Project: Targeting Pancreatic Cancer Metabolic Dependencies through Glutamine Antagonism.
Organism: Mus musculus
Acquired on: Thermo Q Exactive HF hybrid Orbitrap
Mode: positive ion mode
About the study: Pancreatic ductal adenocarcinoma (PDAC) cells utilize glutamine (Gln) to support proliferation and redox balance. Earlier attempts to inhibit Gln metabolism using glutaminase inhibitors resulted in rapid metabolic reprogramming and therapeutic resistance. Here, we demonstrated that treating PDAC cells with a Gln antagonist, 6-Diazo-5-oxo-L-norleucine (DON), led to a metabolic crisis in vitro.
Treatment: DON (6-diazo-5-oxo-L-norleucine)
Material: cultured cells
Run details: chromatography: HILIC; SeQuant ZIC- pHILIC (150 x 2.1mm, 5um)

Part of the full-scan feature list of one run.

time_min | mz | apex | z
14.74 | 78.070 | 3.3e4 | -
14.76 | 147.984 | 5.7e4 | -
14.76 | 104.358 | 4.4e4 | -
14.76 | 238.038 | 3.9e4 | -
14.76 | 78.099 | 3.8e4 | -
14.76 | 78.079 | 3.2e4 | -
14.76 | 122.031 | 3.0e4 | -
14.76 | 78.110 | 2.9e4 | -
14.78 | 122.020 | 1.5e5 | -
14.78 | 122.043 | 1.2e5 | -
14.78 | 78.104 | 1.1e5 | -
14.78 | 104.433 | 5.6e4 | -
14.78 | 78.116 | 5.1e4 | -
14.78 | 122.032 | 3.9e4 | -
14.78 | 78.097 | 3.5e4 | -
14.80 | 78.082 | 1.2e5 | -
14.80 | 831.197 | 6.8e4 | -
14.80 | 122.066 | 4.6e4 | -
14.80 | 78.080 | 4.1e4 | -
14.80 | 78.092 | 3.6e4 | -
14.80 | 106.087 | 3.1e4 | -
14.80 | 78.085 | 3.1e4 | -
14.83 | 104.069 | 2.0e5 | -
14.83 | 104.145 | 1.3e5 | -
14.83 | 121.999 | 1.3e5 | -
14.83 | 78.093 | 1.3e5 | -
14.83 | 78.105 | 1.3e5 | -
14.83 | 636.142 | 1.1e5 | -
14.83 | 104.339 | 1.1e5 | -
14.83 | 104.135 | 7.0e4 | -
14.83 | 330.072 | 5.5e4 | -
14.83 | 104.079 | 5.2e4 | -
14.83 | 745.591 | 4.5e4 | -
14.83 | 121.977 | 4.1e4 | -
14.83 | 122.015 | 4.1e4 | -
14.83 | 122.026 | 3.9e4 | -
14.83 | 78.097 | 3.5e4 | -
14.83 | 104.131 | 3.5e4 | -
14.83 | 122.038 | 3.4e4 | -
14.83 | 121.995 | 3.3e4 | -
14.83 | 104.045 | 3.0e4 | -
14.85 | 103.784 | 1.9e5 | -
14.85 | 104.432 | 1.9e5 | -
14.85 | 103.877 | 1.3e5 | -
14.85 | 308.080 | 9.1e4 | -
14.85 | 241.154 | 3.3e4 | -
14.85 | 213.042 | 3.3e4 | -
14.87 | 122.022 | 1.9e5 | -
14.87 | 250.050 | 1.5e5 | -
14.87 | 657.121 | 7.3e4 | -
14.87 | 790.619 | 4.5e4 | -
14.87 | 122.041 | 4.3e4 | -
14.87 | 105.130 | 3.9e4 | -
14.87 | 110.072 | 3.8e4 | -
14.87 | 78.116 | 3.4e4 | -
14.87 | 78.086 | 3.2e4 | -
14.87 | 212.206 | 2.9e4 | -
14.89 | 122.000 | 1.2e5 | -
14.89 | 78.106 | 1.1e5 | -
14.89 | 212.038 | 9.8e4 | -
14.89 | 103.857 | 9.5e4 | -
14.89 | 104.358 | 9.5e4 | -
14.89 | 488.097 | 9.3e4 | -
14.89 | 519.177 | 6.6e4 | -
14.89 | 122.029 | 6.1e4 | -
14.89 | 78.084 | 6.0e4 | -
14.89 | 78.107 | 5.6e4 | -
14.89 | 122.003 | 5.4e4 | -
14.89 | 484.115 | 4.9e4 | -
14.89 | 78.084 | 4.8e4 | -
14.89 | 122.047 | 4.6e4 | -
14.89 | 78.108 | 4.0e4 | -
14.89 | 637.134 | 4.0e4 | -
14.89 | 121.977 | 3.8e4 | -
14.89 | 105.954 | 3.6e4 | -
14.89 | 618.199 | 3.5e4 | -
14.89 | 651.113 | 3.4e4 | -
14.89 | 182.084 | 3.1e4 | -
14.91 | 122.022 | 1.8e5 | -
14.91 | 103.856 | 1.3e5 | -
14.91 | 78.083 | 1.1e5 | -
14.91 | 103.783 | 9.3e4 | -
14.91 | 824.245 | 4.3e4 | -
14.91 | 78.072 | 3.7e4 | -
14.91 | 78.098 | 3.2e4 | -
14.91 | 231.043 | 3.2e4 | -
14.91 | 308.582 | 3.1e4 | -
14.91 | 78.100 | 3.1e4 | -
14.91 | 487.917 | 3.0e4 | -
14.93 | 88.076 | 2.0e5 | -
14.93 | 78.094 | 1.3e5 | -
14.93 | 78.082 | 1.3e5 | -
14.93 | 168.069 | 9.1e4 | -
14.93 | 212.040 | 8.5e4 | -
14.93 | 78.117 | 5.4e4 | -
14.93 | 78.071 | 4.9e4 | -
14.93 | 130.050 | 4.4e4 | -
14.93 | 211.983 | 3.3e4 | -
14.93 | 102.092 | 3.0e4 | -
14.93 | 78.109 | 3.0e4 | -
14.95 | 259.092 | 2.0e5 | 1
14.95 | 212.152 | 9.2e4 | -
14.95 | 488.189 | 6.0e4 | -
14.95 | 423.181 | 5.5e4 | -
14.95 | 122.046 | 5.4e4 | -
14.95 | 320.108 | 5.2e4 | -
14.95 | 906.390 | 5.2e4 | -
14.95 | 113.107 | 4.8e4 | -
14.95 | 617.947 | 4.6e4 | -
14.95 | 327.681 | 4.1e4 | -
14.95 | 618.072 | 4.1e4 | -
14.98 | 104.146 | 1.7e5 | -
14.98 | 104.070 | 1.4e5 | -
14.98 | 103.877 | 1.3e5 | -
14.98 | 104.359 | 1.1e5 | -
14.98 | 78.083 | 1.1e5 | -
14.98 | 122.066 | 3.5e4 | -
14.98 | 78.111 | 2.9e4 | -
15.00 | 78.105 | 1.2e5 | -
15.00 | 122.044 | 1.1e5 | -
15.00 | 78.094 | 1.1e5 | -
15.00 | 488.090 | 8.5e4 | -
15.00 | 427.094 | 3.9e4 | -
15.00 | 420.331 | 3.5e4 | -
15.00 | 78.095 | 3.2e4 | -
15.02 | 104.069 | 2.1e5 | -
15.02 | 206.152 | 1.7e5 | 2
15.02 | 578.118 | 1.0e5 | -
15.02 | 279.074 | 7.2e4 | -
15.02 | 163.133 | 5.9e4 | -
15.02 | 719.575 | 5.3e4 | -
15.02 | 118.086 | 4.8e4 | -
15.02 | 279.569 | 4.4e4 | -
15.02 | 78.099 | 4.2e4 | -
15.04 | 122.023 | 1.1e5 | -
15.04 | 78.095 | 8.7e4 | -
15.04 | 444.030 | 4.5e4 | -
15.04 | 152.057 | 4.2e4 | -
15.09 | 122.020 | 1.1e5 | -
15.09 | 100.112 | 5.4e4 | -
15.09 | 78.115 | 2.9e4 | -
15.13 | 156.077 | 5.3e4 | -
15.13 | 179.110 | 3.8e4 | -
15.15 | 271.053 | 2.4e5 | 1
15.15 | 205.155 | 1.4e5 | -
15.15 | 285.068 | 8.6e4 | -
15.15 | 104.069 | 7.8e4 | -
15.15 | 265.111 | 7.4e4 | -
15.15 | 165.113 | 4.8e4 | -
15.15 | 260.196 | 4.0e4 | -
15.15 | 122.071 | 3.6e4 | -
15.15 | 287.027 | 3.0e4 | -
15.15 | 231.060 | 3.0e4 | -
15.20 | 78.092 | 4.8e4 | -
15.24 | 499.114 | 3.9e4 | -
15.24 | 488.077 | 3.2e4 | -
15.24 | 139.050 | 2.9e4 | -
15.26 | 318.892 | 4.4e4 | -
15.26 | 250.061 | 4.3e4 | -
15.26 | 131.118 | 4.2e4 | -
15.26 | 296.997 | 3.6e4 | -
15.29 | 122.019 | 5.3e4 | -
15.31 | 212.152 | 6.8e4 | -
15.31 | 212.040 | 6.4e4 | -
15.40 | 133.028 | 7.5e4 | -
15.40 | 248.021 | 6.2e4 | -
15.40 | 256.927 | 5.5e4 | -
15.40 | 220.915 | 4.1e4 | -
15.40 | 204.087 | 3.0e4 | -
15.40 | 138.055 | 2.9e4 | -
15.40 | 78.081 | 2.9e4 | -
15.44 | 290.071 | 4.5e4 | -
15.44 | 102.128 | 4.3e4 | -
15.44 | 236.928 | 2.9e4 | -
15.46 | 103.956 | 9.1e4 | -
15.46 | 212.151 | 7.7e4 | -
15.46 | 252.976 | 3.6e4 | -
15.49 | 137.983 | 8.4e4 | -
15.49 | 254.938 | 3.7e4 | -
15.49 | 78.104 | 3.5e4 | -
15.49 | 183.965 | 3.3e4 | -
15.51 | 122.019 | 4.8e4 | -
15.51 | 278.861 | 3.5e4 | -
15.51 | 78.093 | 3.1e4 | -
15.53 | 212.040 | 7.0e4 | -
15.53 | 111.092 | 3.7e4 | -
15.53 | 211.154 | 3.6e4 | -
15.53 | 831.282 | 3.5e4 | -
15.53 | 115.123 | 3.2e4 | -
15.53 | 257.932 | 2.9e4 | -
15.55 | 262.887 | 1.8e5 | -
15.55 | 228.196 | 6.0e4 | -
15.55 | 382.836 | 3.8e4 | -
15.55 | 213.123 | 3.1e4 | -
15.59 | 198.943 | 1.1e5 | -
15.59 | 78.080 | 3.0e4 | -
15.61 | 164.920 | 1.5e5 | -
15.61 | 318.892 | 3.3e4 | -
15.61 | 276.920 | 2.9e4 | -
15.64 | 444.030 | 9.7e4 | 1
